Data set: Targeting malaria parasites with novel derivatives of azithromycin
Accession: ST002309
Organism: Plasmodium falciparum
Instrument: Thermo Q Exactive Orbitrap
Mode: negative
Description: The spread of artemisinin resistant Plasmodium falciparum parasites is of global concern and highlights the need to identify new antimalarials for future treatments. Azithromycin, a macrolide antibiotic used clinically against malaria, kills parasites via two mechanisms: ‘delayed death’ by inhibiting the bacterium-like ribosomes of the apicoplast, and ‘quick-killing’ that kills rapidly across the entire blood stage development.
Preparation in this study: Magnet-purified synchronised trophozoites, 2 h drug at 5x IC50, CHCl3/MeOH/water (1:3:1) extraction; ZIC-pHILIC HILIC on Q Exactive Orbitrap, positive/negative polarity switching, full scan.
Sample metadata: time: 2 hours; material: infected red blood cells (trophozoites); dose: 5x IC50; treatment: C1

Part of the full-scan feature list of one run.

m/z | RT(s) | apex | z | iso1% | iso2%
719.354 | 489 | 1.7e5 | - | - | -
529.242 | 489 | 1.0e5 | - | - | -
708.066 | 489 | 8.5e4 | - | - | -
666.076 | 489 | 7.3e4 | - | - | -
887.320 | 489 | 7.0e4 | - | - | -
100.972 | 489 | 4.9e4 | - | - | -
624.085 | 489 | 4.2e4 | 2 | 40 | -
825.318 | 489 | 3.9e4 | - | - | -
803.336 | 490 | 1.1e5 | 1 | 38 | -
264.118 | 490 | 1.1e5 | - | - | -
679.361 | 490 | 7.0e4 | - | - | -
602.103 | 490 | 6.2e4 | - | - | -
451.305 | 490 | 5.9e4 | - | - | -
599.834 | 490 | 5.5e4 | - | - | -
761.549 | 490 | 5.2e4 | - | - | -
220.147 | 491 | 3.6e4 | - | - | -
782.358 | 492 | 9.1e4 | 1 | 48 | -
720.358 | 492 | 8.6e4 | - | - | -
697.076 | 492 | 5.7e4 | - | - | -
683.818 | 492 | 5.2e4 | - | - | -
391.286 | 492 | 4.1e4 | - | - | -
122.952 | 494 | 3.9e4 | - | - | -
168.050 | 495 | 7.5e4 | - | - | -
116.935 | 495 | 3.7e4 | - | - | -
588.844 | 495 | 3.0e4 | - | - | -
431.869 | 496 | 2.0e5 | - | - | -
672.826 | 497 | 4.9e4 | - | - | -
821.577 | 498 | 3.7e4 | - | - | -
1037.657 | 498 | 3.7e4 | - | - | -
939.704 | 498 | 3.6e4 | - | - | -
855.725 | 499 | 6.3e4 | - | - | -
187.061 | 499 | 3.7e4 | - | - | -
401.184 | 499 | 3.1e4 | - | - | -
758.774 | 500 | 5.7e4 | - | - | -
204.913 | 500 | 3.5e4 | - | - | -
115.077 | 501 | 6.4e4 | - | - | -
282.253 | 501 | 5.4e4 | - | - | -
580.315 | 501 | 4.6e4 | - | - | -
906.735 | 501 | 4.3e4 | - | - | -
87.009 | 501 | 4.2e4 | - | - | -
772.245 | 501 | 5.5e4 | - | - | -
725.807 | 501 | 3.9e4 | - | - | -
898.710 | 501 | 3.6e4 | - | - | -
862.773 | 502 | 5.8e4 | - | - | -
116.935 | 502 | 4.7e4 | - | - | -
120.046 | 502 | 3.8e4 | - | - | -
909.712 | 502 | 3.5e4 | - | - | -
643.797 | 503 | 9.3e4 | - | - | -
710.117 | 503 | 5.0e4 | - | - | -
1049.986 | 503 | 4.7e4 | - | - | -
845.227 | 503 | 4.4e4 | - | - | -
972.683 | 503 | 4.1e4 | - | - | -
154.037 | 504 | 1.2e5 | - | - | -
245.097 | 504 | 4.9e4 | - | - | -
825.228 | 504 | 4.8e4 | - | - | -
401.370 | 505 | 2.1e5 | - | - | -
792.746 | 505 | 4.3e4 | - | - | -
580.815 | 505 | 4.0e4 | - | - | -
298.191 | 505 | 3.6e4 | - | - | -
984.173 | 506 | 4.2e4 | - | - | -
560.817 | 506 | 4.1e4 | - | - | -
126.905 | 506 | 3.7e4 | - | - | -
686.280 | 507 | 7.0e4 | - | - | -
746.754 | 507 | 5.1e4 | - | - | -
800.772 | 508 | 7.7e4 | - | - | -
730.784 | 508 | 6.3e4 | - | - | -
199.171 | 508 | 5.7e4 | - | - | -
120.046 | 508 | 4.2e4 | - | - | -
917.724 | 508 | 3.9e4 | - | - | -
131.071 | 508 | 3.5e4 | - | - | -
1015.675 | 508 | 3.4e4 | - | - | -
1003.670 | 509 | 7.4e4 | - | - | -
813.734 | 509 | 6.6e4 | - | - | -
789.783 | 509 | 4.7e4 | - | - | -
738.113 | 509 | 4.6e4 | - | - | -
904.761 | 509 | 4.5e4 | - | - | -
966.013 | 509 | 3.7e4 | - | - | -
750.263 | 509 | 3.2e4 | - | - | -
473.860 | 510 | 1.4e5 | - | - | -
758.773 | 510 | 6.9e4 | - | - | -
811.762 | 510 | 5.4e4 | - | - | -
485.854 | 510 | 4.3e4 | - | - | -
1071.975 | 510 | 3.8e4 | - | - | -
451.878 | 510 | 3.6e4 | - | - | -
719.264 | 511 | 6.1e4 | - | - | -
1001.334 | 511 | 5.2e4 | - | - | -
919.699 | 511 | 4.4e4 | - | - | -
116.935 | 511 | 3.9e4 | - | - | -
548.826 | 512 | 4.6e4 | - | - | -
809.789 | 512 | 4.2e4 | - | - | -
601.806 | 513 | 1.4e5 | - | - | -
683.820 | 513 | 6.4e4 | - | - | -
719.096 | 513 | 3.8e4 | - | - | -
932.694 | 513 | 3.7e4 | - | - | -
633.297 | 514 | 5.0e4 | - | - | -
661.451 | 514 | 4.7e4 | - | - | -
602.308 | 514 | 3.8e4 | - | - | -
100.973 | 515 | 8.0e4 | - | - | -
170.997 | 515 | 7.5e4 | - | - | -
182.010 | 515 | 6.5e4 | - | - | -
122.952 | 515 | 6.5e4 | - | - | -
100.996 | 515 | 6.2e4 | - | - | -
188.968 | 515 | 6.2e4 | - | - | -
845.727 | 515 | 5.6e4 | - | - | -
992.688 | 515 | 4.8e4 | - | - | -
144.953 | 515 | 4.4e4 | - | - | -
207.150 | 515 | 3.8e4 | - | - | -
1120.632 | 515 | 3.6e4 | - | - | -
683.772 | 516 | 5.4e4 | - | - | -
188.972 | 516 | 4.6e4 | - | - | -
101.981 | 516 | 3.6e4 | - | - | -
739.262 | 517 | 7.4e4 | - | - | -
1085.307 | 517 | 3.4e4 | - | - | -
228.901 | 517 | 3.0e4 | - | - | -
300.136 | 518 | 1.6e5 | - | - | -
641.825 | 518 | 7.5e4 | - | - | -
221.155 | 518 | 5.5e4 | - | - | -
711.434 | 518 | 3.9e4 | - | - | -
1015.674 | 518 | 3.4e4 | - | - | -
613.800 | 519 | 1.3e5 | - | - | -
789.784 | 519 | 6.0e4 | - | - | -
633.798 | 519 | 4.4e4 | - | - | -
666.282 | 520 | 9.9e4 | - | - | -
694.807 | 520 | 9.3e4 | - | - | -
751.451 | 520 | 4.8e4 | - | - | -
655.290 | 520 | 4.0e4 | - | - | -
817.399 | 520 | 3.5e4 | - | - | -
697.107 | 520 | 3.5e4 | - | - | -
417.976 | 520 | 3.3e4 | - | - | -
789.404 | 521 | 9.3e4 | - | - | -
442.863 | 521 | 7.9e4 | - | - | -
948.726 | 521 | 4.5e4 | - | - | -
103.413 | 521 | 3.6e4 | - | - | -
213.125 | 522 | 8.1e4 | - | - | -
1142.618 | 522 | 7.8e4 | - | - | -
599.834 | 522 | 6.5e4 | - | - | -
1160.632 | 522 | 3.8e4 | - | - | -
928.716 | 523 | 5.1e4 | - | - | -
951.188 | 523 | 4.0e4 | - | - | -
504.861 | 524 | 7.0e4 | - | - | -
187.098 | 524 | 4.9e4 | - | - | -
1037.657 | 524 | 4.1e4 | - | - | -
122.977 | 524 | 4.0e4 | - | - | -
754.418 | 525 | 4.3e4 | - | - | -
518.266 | 525 | 4.1e4 | - | - | -
341.147 | 526 | 8.4e4 | - | - | -
580.315 | 526 | 6.3e4 | - | - | -
143.072 | 526 | 5.2e4 | - | - | -
939.703 | 526 | 5.0e4 | - | - | -
917.726 | 526 | 4.6e4 | - | - | -
702.791 | 526 | 4.6e4 | - | - | -
878.710 | 526 | 3.7e4 | - | - | -
244.131 | 527 | 2.2e5 | - | - | -
792.745 | 527 | 3.6e4 | - | - | -
207.150 | 527 | 3.3e4 | - | - | -
648.119 | 528 | 6.5e4 | - | - | -
130.051 | 528 | 4.5e4 | - | - | -
845.732 | 528 | 3.8e4 | - | - | -
898.210 | 529 | 5.1e4 | - | - | -
719.097 | 529 | 3.6e4 | - | - | -
919.698 | 529 | 5.6e4 | - | - | -
714.817 | 529 | 4.3e4 | - | - | -
672.825 | 529 | 4.2e4 | - | - | -
873.378 | 530 | 8.7e4 | - | - | -
774.750 | 530 | 4.3e4 | - | - | -
161.046 | 530 | 3.3e4 | - | - | -
747.790 | 531 | 8.5e4 | - | - | -
1003.669 | 531 | 7.0e4 | - | - | -
684.106 | 531 | 4.6e4 | - | - | -
862.772 | 531 | 4.0e4 | - | - | -
778.788 | 531 | 3.5e4 | - | - | -
711.436 | 532 | 3.1e4 | - | - | -
453.850 | 533 | 1.8e5 | - | - | -
736.798 | 533 | 1.0e5 | - | - | -
931.694 | 533 | 9.5e4 | - | - | -
504.860 | 533 | 8.0e4 | - | - | -
641.825 | 533 | 7.8e4 | - | - | -
100.979 | 533 | 4.9e4 | - | - | -
235.076 | 533 | 4.5e4 | - | - | -
917.725 | 533 | 4.1e4 | - | - | -
802.742 | 534 | 2.0e5 | - | - | -
100.998 | 534 | 7.1e4 | - | - | -
738.113 | 534 | 5.2e4 | - | - | -
100.972 | 534 | 4.9e4 | - | - | -
688.138 | 534 | 4.4e4 | - | - | -
895.368 | 535 | 8.0e4 | - | - | -
188.963 | 535 | 4.2e4 | - | - | -
117.019 | 535 | 3.7e4 | - | - | -
499.253 | 536 | 1.1e5 | - | - | -
105.936 | 536 | 8.3e4 | - | - | -
772.245 | 536 | 7.3e4 | - | - | -
100.975 | 536 | 7.2e4 | - | - | -
882.781 | 536 | 3.9e4 | - | - | -
122.980 | 536 | 3.5e4 | - | - | -
144.992 | 536 | 3.1e4 | - | - | -
412.220 | 537 | 9.7e4 | - | - | -
864.733 | 537 | 7.9e4 | - | - | -
844.726 | 538 | 2.2e5 | - | - | -
758.777 | 538 | 9.6e4 | - | - | -
613.298 | 538 | 7.7e4 | - | - | -
769.771 | 538 | 7.4e4 | - | - | -
853.754 | 538 | 6.5e4 | - | - | -
798.799 | 538 | 4.5e4 | - | - | -
780.759 | 539 | 1.2e5 | - | - | -
91.639 | 539 | 6.2e4 | - | - | -
931.190 | 539 | 6.1e4 | - | - | -
961.687 | 539 | 5.9e4 | - | - | -
348.388 | 540 | 2.3e5 | - | - | -
228.908 | 540 | 5.3e4 | - | - | -
144.964 | 540 | 3.8e4 | - | - | -
783.462 | 540 | 3.7e4 | - | - | -
732.094 | 541 | 1.3e5 | - | - | -
878.709 | 541 | 3.9e4 | - | - | -
825.729 | 542 | 1.4e5 | - | - | -
610.825 | 542 | 1.3e5 | - | - | -
188.972 | 542 | 6.9e4 | - | - | -
188.911 | 542 | 6.2e4 | - | - | -
633.299 | 542 | 5.7e4 | - | - | -
205.607 | 542 | 5.3e4 | - | - | -
972.681 | 542 | 4.9e4 | - | - | -
932.693 | 542 | 4.7e4 | - | - | -
228.895 | 542 | 4.0e4 | - | - | -
154.088 | 542 | 3.9e4 | - | - | -
100.998 | 543 | 6.9e4 | - | - | -
719.097 | 543 | 5.1e4 | - | - | -
919.698 | 543 | 5.0e4 | - | - | -
190.037 | 543 | 4.9e4 | - | - | -
228.976 | 543 | 4.7e4 | - | - | -
568.833 | 544 | 1.8e5 | - | - | -
705.798 | 544 | 8.2e4 | - | - | -
702.792 | 544 | 7.4e4 | - | - | -
269.249 | 544 | 4.5e4 | - | - | -
1098.654 | 545 | 1.4e5 | - | - | -
1089.638 | 545 | 7.7e4 | - | - | -
855.727 | 545 | 7.6e4 | - | - | -
686.780 | 545 | 5.2e4 | - | - | -
732.427 | 545 | 5.1e4 | - | - | -
100.002 | 545 | 4.7e4 | - | - | -
939.703 | 545 | 4.1e4 | - | - | -
826.731 | 546 | 8.2e4 | - | - | -
724.773 | 546 | 5.7e4 | - | - | -
906.739 | 546 | 5.1e4 | - | - | -
188.916 | 546 | 4.2e4 | - | - | -
904.763 | 546 | 4.1e4 | - | - | -
898.209 | 547 | 5.5e4 | - | - | -
860.047 | 548 | 7.7e4 | - | - | -
655.290 | 548 | 6.2e4 | - | - | -
792.743 | 548 | 4.9e4 | - | - | -
682.124 | 548 | 4.7e4 | - | - | -
862.772 | 548 | 4.0e4 | - | - | -
663.807 | 549 | 1.3e5 | - | - | -
845.228 | 549 | 6.8e4 | - | - | -
1056.653 | 549 | 6.6e4 | - | - | -
580.817 | 549 | 5.4e4 | - | - | -
107.934 | 549 | 3.4e4 | - | - | -
163.964 | 549 | 3.2e4 | - | - | -
122.985 | 550 | 8.0e4 | - | - | -
838.391 | 550 | 4.8e4 | - | - | -
273.926 | 550 | 4.8e4 | - | - | -
700.482 | 550 | 4.5e4 | - | - | -
688.137 | 550 | 3.6e4 | - | - | -
438.236 | 550 | 3.5e4 | - | - | -
739.432 | 550 | 3.1e4 | - | - | -
253.131 | 551 | 1.6e5 | - | - | -
760.753 | 551 | 1.1e5 | - | - | -
557.843 | 551 | 8.3e4 | - | - | -
325.904 | 551 | 5.6e4 | - | - | -
723.458 | 551 | 4.0e4 | - | - | -
948.726 | 551 | 3.6e4 | - | - | -
173.093 | 552 | 1.7e5 | - | - | -
838.058 | 552 | 8.1e4 | - | - | -
800.772 | 552 | 7.3e4 | - | - | -
420.877 | 552 | 6.4e4 | - | - | -
710.120 | 552 | 6.2e4 | - | - | -
100.979 | 552 | 5.9e4 | - | - | -
1037.158 | 552 | 4.5e4 | - | - | -
686.280 | 553 | 9.0e4 | - | - | -
188.953 | 553 | 6.0e4 | - | - | -
716.790 | 554 | 8.2e4 | - | - | -
754.417 | 554 | 5.5e4 | - | - | -
1071.976 | 554 | 5.0e4 | - | - | -
168.962 | 554 | 4.8e4 | - | - | -
752.766 | 554 | 3.9e4 | - | - | -
898.710 | 554 | 3.5e4 | - | - | -
654.789 | 555 | 2.1e5 | - | - | -
515.851 | 555 | 1.1e5 | - | - | -
727.780 | 555 | 6.8e4 | - | - | -
672.825 | 555 | 6.7e4 | - | - | -
725.808 | 555 | 5.7e4 | - | - | -
917.725 | 555 | 4.6e4 | - | - | -
782.076 | 555 | 4.6e4 | - | - | -
878.210 | 555 | 4.6e4 | - | - | -
813.734 | 555 | 8.3e4 | - | - | -
1001.332 | 555 | 5.4e4 | - | - | -
739.762 | 555 | 5.3e4 | - | - | -
296.136 | 555 | 4.1e4 | - | - | -
371.219 | 556 | 5.0e4 | - | - | -
754.083 | 557 | 1.4e5 | - | - | -
652.815 | 557 | 7.7e4 | - | - | -
560.317 | 557 | 7.0e4 | 2 | 63 | -
303.910 | 558 | 9.6e4 | - | - | -
866.717 | 558 | 9.0e4 | - | - | -
239.140 | 558 | 7.2e4 | - | - | -
906.736 | 558 | 6.1e4 | - | - | -
853.756 | 558 | 6.0e4 | - | - | -
379.889 | 558 | 5.2e4 | - | - | -
190.955 | 558 | 5.1e4 | - | - | -
1085.308 | 558 | 4.7e4 | - | - | -
301.152 | 558 | 4.3e4 | - | - | -
526.834 | 559 | 2.0e5 | - | - | -
833.744 | 559 | 9.6e4 | - | - | -
966.011 | 559 | 6.8e4 | - | - | -
811.761 | 559 | 6.7e4 | - | - | -
91.639 | 559 | 5.7e4 | - | - | -
684.108 | 559 | 5.4e4 | - | - | -
537.833 | 560 | 1.3e5 | - | - | -
767.415 | 560 | 1.3e5 | - | - | -
495.842 | 560 | 8.1e4 | - | - | -
825.228 | 560 | 6.3e4 | - | - | -
897.707 | 561 | 1.8e5 | - | - | -
643.798 | 561 | 9.9e4 | - | - | -
895.368 | 561 | 8.0e4 | - | - | -
666.782 | 561 | 5.8e4 | - | - | -
904.762 | 561 | 5.2e4 | - | - | -
696.777 | 562 | 1.8e5 | - | - | -
683.440 | 562 | 1.5e5 | - | - | -
621.816 | 562 | 1.3e5 | - | - | -
262.087 | 562 | 7.5e4 | - | - | -
661.453 | 562 | 6.3e4 | - | - | -
820.781 | 562 | 5.2e4 | - | - | -
919.697 | 562 | 4.5e4 | - | - | -
683.767 | 562 | 3.6e4 | - | - | -
983.672 | 563 | 1.5e5 | - | - | -
94.981 | 563 | 1.3e5 | - | - | -
368.885 | 563 | 1.1e5 | - | - | -
613.299 | 563 | 7.3e4 | - | - | -
417.976 | 563 | 5.2e4 | - | - | -
188.962 | 563 | 4.2e4 | - | - | -
336.898 | 564 | 1.7e5 | - | - | -
674.797 | 564 | 1.5e5 | - | - | -
707.771 | 564 | 1.2e5 | - | - | -
341.183 | 564 | 1.1e5 | - | - | -
188.911 | 564 | 8.3e4 | - | - | -
100.974 | 564 | 7.6e4 | - | - | -
873.379 | 564 | 6.9e4 | - | - | -
122.952 | 564 | 6.8e4 | - | - | -
652.816 | 564 | 6.5e4 | - | - | -
100.998 | 564 | 5.8e4 | - | - | -
928.719 | 564 | 4.4e4 | - | - | -
144.998 | 564 | 3.3e4 | - | - | -
144.956 | 564 | 3.3e4 | - | - | -
1015.676 | 565 | 4.7e4 | - | - | -
655.291 | 565 | 4.3e4 | - | - | -
860.047 | 566 | 8.4e4 | - | - | -
855.726 | 566 | 7.7e4 | - | - | -
683.818 | 566 | 6.6e4 | - | - | -
91.639 | 566 | 5.2e4 | - | - | -
817.398 | 566 | 5.0e4 | - | - | -
961.689 | 566 | 4.9e4 | - | - | -
390.379 | 566 | 4.8e4 | - | - | -
909.710 | 566 | 4.0e4 | - | - | -
792.245 | 567 | 7.0e4 | - | - | -
580.816 | 567 | 4.3e4 | - | - | -
421.221 | 567 | 3.6e4 | - | - | -
1056.652 | 568 | 4.7e4 | - | - | -
140.984 | 568 | 3.6e4 | - | - | -
203.104 | 569 | 1.4e5 | - | - | -
772.246 | 569 | 7.9e4 | - | - | -
979.343 | 569 | 7.4e4 | - | - | -
822.754 | 569 | 6.4e4 | - | - | -
845.728 | 569 | 5.0e4 | - | - | -
704.107 | 569 | 4.5e4 | - | - | -
948.727 | 569 | 4.4e4 | - | - | -
451.296 | 569 | 3.1e4 | - | - | -
146.980 | 570 | 9.9e4 | - | - | -
724.775 | 570 | 7.3e4 | - | - | -
103.015 | 570 | 4.4e4 | - | - | -
739.433 | 570 | 3.6e4 | - | - | -
154.037 | 571 | 7.1e4 | - | - | -
122.958 | 571 | 5.7e4 | - | - | -
730.786 | 571 | 5.4e4 | - | - | -
1120.629 | 571 | 4.4e4 | - | - | -
811.760 | 572 | 6.5e4 | - | - | -
228.908 | 572 | 6.2e4 | - | - | -
91.639 | 572 | 5.6e4 | - | - | -
420.877 | 572 | 5.6e4 | - | - | -
508.837 | 572 | 5.5e4 | - | - | -
783.463 | 573 | 3.9e4 | - | - | -
789.404 | 574 | 9.8e4 | - | - | -
928.719 | 574 | 6.2e4 | - | - | -
853.754 | 574 | 5.0e4 | - | - | -
950.690 | 575 | 1.2e5 | - | - | -
864.733 | 575 | 8.7e4 | - | - | -
877.708 | 576 | 1.6e5 | - | - | -
348.889 | 576 | 1.4e5 | - | - | -
738.112 | 576 | 6.0e4 | - | - | -
749.762 | 578 | 1.1e5 | - | - | -
100.974 | 578 | 9.6e4 | - | - | -
122.952 | 578 | 9.6e4 | - | - | -
686.280 | 578 | 8.0e4 | - | - | -
